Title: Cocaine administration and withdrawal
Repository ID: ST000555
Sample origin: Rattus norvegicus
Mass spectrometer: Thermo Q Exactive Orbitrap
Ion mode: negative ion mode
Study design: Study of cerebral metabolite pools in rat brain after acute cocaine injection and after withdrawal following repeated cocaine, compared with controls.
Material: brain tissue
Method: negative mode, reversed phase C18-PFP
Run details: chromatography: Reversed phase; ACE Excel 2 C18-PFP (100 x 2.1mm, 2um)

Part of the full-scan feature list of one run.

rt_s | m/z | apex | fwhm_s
319 | 672.6 | 2.8e4 | 2
319 | 660.6 | 2.6e4 | 4
319 | 199.1 | 1.7e4 | 5
319 | 914.1 | 1.5e4 | 3
319 | 610.8 | 1.4e4 | 3
319 | 612.5 | 1.3e4 | 2
319 | 786.1 | 1.2e4 | 2
319 | 685.1 | 1.2e4 | 4
319 | 503.5 | 1.2e4 | 3
319 | 428.3 | 1.1e4 | 3
319 | 920.3 | 1.0e4 | 4
319 | 451.4 | 8.0e3 | 3
319 | 257.3 | 2.4e4 | 5
319 | 925.1 | 2.2e4 | 2
319 | 782.5 | 2.0e4 | 1
319 | 728.6 | 2.0e4 | 2
319 | 423.4 | 1.4e4 | 2
319 | 789.6 | 1.3e4 | 1
319 | 712.6 | 1.2e4 | 4
319 | 364.2 | 1.0e4 | 1
319 | 581.6 | 9.7e3 | 2
319 | 313.0 | 3.8e4 | 2
319 | 375.1 | 2.9e4 | 3
319 | 623.2 | 1.6e4 | 4
319 | 469.4 | 1.4e4 | 2
319 | 910.9 | 1.2e4 | 4
319 | 389.4 | 1.2e4 | 1
319 | 851.9 | 1.1e4 | 3
319 | 521.3 | 1.0e4 | 1
319 | 840.9 | 9.4e3 | 5
320 | 608.8 | 2.5e4 | 3
320 | 310.3 | 2.2e4 | 3
320 | 360.5 | 3.6e4 | 2
320 | 818.3 | 3.5e4 | 2
320 | 472.3 | 2.8e4 | 3
320 | 337.3 | 2.5e4 | 4
320 | 381.4 | 2.2e4 | 3
320 | 335.3 | 2.1e4 | 4
320 | 837.5 | 2.0e4 | 2
320 | 173.0 | 1.8e4 | 4
320 | 625.3 | 1.7e4 | 2
320 | 770.8 | 1.5e4 | 2
320 | 842.7 | 1.4e4 | 2
320 | 924.4 | 1.4e4 | 5
320 | 418.2 | 1.2e4 | 3
321 | 584.7 | 3.8e4 | 2
321 | 760.8 | 3.5e4 | 1
321 | 371.3 | 2.8e4 | 4
321 | 319.3 | 2.6e4 | 3
321 | 717.6 | 2.5e4 | 3
321 | 293.1 | 2.4e4 | 2
321 | 93.0 | 2.3e4 | 3
321 | 338.4 | 2.1e4 | 2
321 | 129.0 | 2.0e4 | 3
321 | 361.1 | 1.8e4 | 4
321 | 515.6 | 1.8e4 | 3
321 | 385.4 | 1.2e4 | 5
321 | 599.5 | 1.2e4 | 2
321 | 835.3 | 3.1e4 | 7
321 | 902.2 | 3.1e4 | 8
321 | 493.6 | 2.8e4 | 2
321 | 599.1 | 2.3e4 | 2
321 | 898.0 | 2.2e4 | 4
321 | 902.5 | 2.1e4 | 2
321 | 400.3 | 2.1e4 | 5
321 | 915.0 | 1.7e4 | 4
321 | 407.3 | 1.5e4 | 4
321 | 419.5 | 1.3e4 | 5
321 | 476.6 | 1.1e4 | 4
321 | 318.4 | 1.1e4 | 5
321 | 527.3 | 1.0e4 | 2
321 | 247.3 | 8.0e3 | 6
321 | 891.9 | 2.2e4 | 7
321 | 475.7 | 1.8e4 | 4
321 | 792.7 | 1.7e4 | 3
321 | 781.5 | 1.6e4 | 1
321 | 480.9 | 1.3e4 | 4
322 | 315.1 | 2.6e4 | 7
322 | 271.2 | 2.3e4 | 3
322 | 115.0 | 1.7e4 | 8
322 | 184.2 | 2.1e4 | 1
322 | 662.3 | 2.0e4 | 2
322 | 560.6 | 2.0e4 | 5
322 | 357.3 | 1.6e4 | 4
322 | 636.3 | 3.7e4 | 8
322 | 974.2 | 3.5e4 | 2
322 | 634.4 | 3.4e4 | 5
322 | 750.4 | 3.2e4 | 2
322 | 749.5 | 3.0e4 | 4
322 | 113.0 | 2.8e4 | 2
322 | 927.0 | 2.8e4 | 3
322 | 513.4 | 2.7e4 | 2
322 | 682.7 | 2.5e4 | 1
322 | 672.7 | 2.4e4 | 3
322 | 555.5 | 2.2e4 | 4
322 | 138.0 | 2.0e4 | 4
322 | 592.6 | 1.8e4 | 2
322 | 653.5 | 1.8e4 | 2
322 | 813.0 | 1.5e4 | 3
322 | 797.7 | 1.0e4 | 3
322 | 843.6 | 7.9e3 | 3
322 | 650.2 | 7.4e3 | 3
322 | 135.1 | 7.3e3 | 3
323 | 363.2 | 3.5e4 | 2
323 | 882.7 | 3.5e4 | 3
323 | 580.4 | 3.4e4 | 3
323 | 760.7 | 3.3e4 | 3
323 | 836.3 | 3.1e4 | 3
323 | 793.6 | 2.7e4 | 3
323 | 950.5 | 2.7e4 | 3
323 | 457.3 | 2.5e4 | 2
323 | 613.5 | 2.0e4 | 2
323 | 387.1 | 1.7e4 | 2
323 | 830.4 | 1.7e4 | 3
323 | 812.7 | 1.6e4 | 3
323 | 418.5 | 1.5e4 | 2
323 | 421.5 | 1.4e4 | 3
323 | 828.0 | 1.4e4 | 3
323 | 816.6 | 1.3e4 | 3
323 | 575.2 | 1.0e4 | 3
323 | 500.5 | 8.4e3 | 2
323 | 915.7 | 3.3e4 | 4
323 | 635.3 | 3.1e4 | 5
323 | 593.3 | 3.0e4 | 3
323 | 851.3 | 2.7e4 | 5
323 | 370.5 | 2.6e4 | 3
323 | 479.7 | 2.5e4 | 2
323 | 792.3 | 2.2e4 | 1
323 | 922.1 | 2.1e4 | 5
323 | 912.7 | 1.9e4 | 3
323 | 591.7 | 1.9e4 | 2
323 | 667.6 | 1.8e4 | 6
323 | 391.5 | 1.8e4 | 2
323 | 233.2 | 1.5e4 | 5
323 | 789.8 | 1.5e4 | 4
323 | 159.1 | 1.4e4 | 5
323 | 384.2 | 1.1e4 | 4
323 | 137.1 | 8.6e3 | 3
323 | 471.5 | 7.6e3 | 3
323 | 743.0 | 6.9e3 | 2
323 | 966.1 | 6.7e3 | 3
324 | 891.1 | 3.6e4 | 4
324 | 648.7 | 3.5e4 | 4
324 | 845.4 | 3.4e4 | 2
324 | 869.3 | 3.4e4 | 3
324 | 321.4 | 1.6e4 | 3
324 | 377.3 | 9.2e3 | 4
324 | 576.6 | 8.2e3 | 2
324 | 683.3 | 6.8e3 | 2
324 | 713.2 | 3.4e4 | 2
324 | 914.3 | 3.1e4 | 3
324 | 417.1 | 2.6e4 | 4
324 | 865.2 | 2.4e4 | 3
324 | 229.2 | 2.1e4 | 2
324 | 926.4 | 2.0e4 | 3
324 | 727.9 | 1.9e4 | 3
324 | 882.1 | 1.8e4 | 2
324 | 536.0 | 1.7e4 | 2
324 | 401.3 | 1.3e4 | 3
324 | 609.4 | 2.7e4 | 2
324 | 413.0 | 2.4e4 | 4
324 | 619.9 | 2.3e4 | 3
325 | 373.7 | 3.1e4 | 3
325 | 718.5 | 2.2e4 | 3
325 | 448.5 | 1.4e4 | 8
325 | 937.5 | 7.7e3 | 1
325 | 663.3 | 3.7e4 | 4
325 | 417.4 | 2.9e4 | 5
325 | 712.3 | 2.0e4 | 4
325 | 773.6 | 1.9e4 | 4
325 | 199.3 | 1.9e4 | 5
325 | 183.3 | 1.0e4 | 3
325 | 335.3 | 9.8e3 | 3
325 | 316.3 | 8.8e3 | 4
325 | 984.9 | 6.8e3 | 3
325 | 411.4 | 6.8e3 | 4
326 | 884.3 | 3.3e4 | 9
326 | 904.1 | 2.5e4 | 6
326 | 792.9 | 2.4e4 | 2
326 | 703.3 | 2.1e4 | 3
326 | 355.3 | 2.0e4 | 2
326 | 480.6 | 1.6e4 | 3
326 | 225.3 | 1.5e4 | 3
326 | 971.8 | 1.5e4 | 4
326 | 716.6 | 1.4e4 | 5
326 | 677.4 | 1.4e4 | 5
326 | 691.3 | 3.4e4 | 2
326 | 905.1 | 3.0e4 | 4
326 | 865.1 | 2.8e4 | 1
326 | 343.3 | 2.5e4 | 4
326 | 425.4 | 2.5e4 | 2
326 | 91.1 | 2.0e4 | 3
326 | 933.8 | 3.1e4 | 2
326 | 883.2 | 2.6e4 | 2
326 | 868.4 | 2.6e4 | 3
326 | 348.4 | 2.2e4 | 2
326 | 453.3 | 2.0e4 | 2
326 | 804.3 | 1.9e4 | 4
326 | 673.8 | 1.8e4 | 2
326 | 101.1 | 1.5e4 | 3
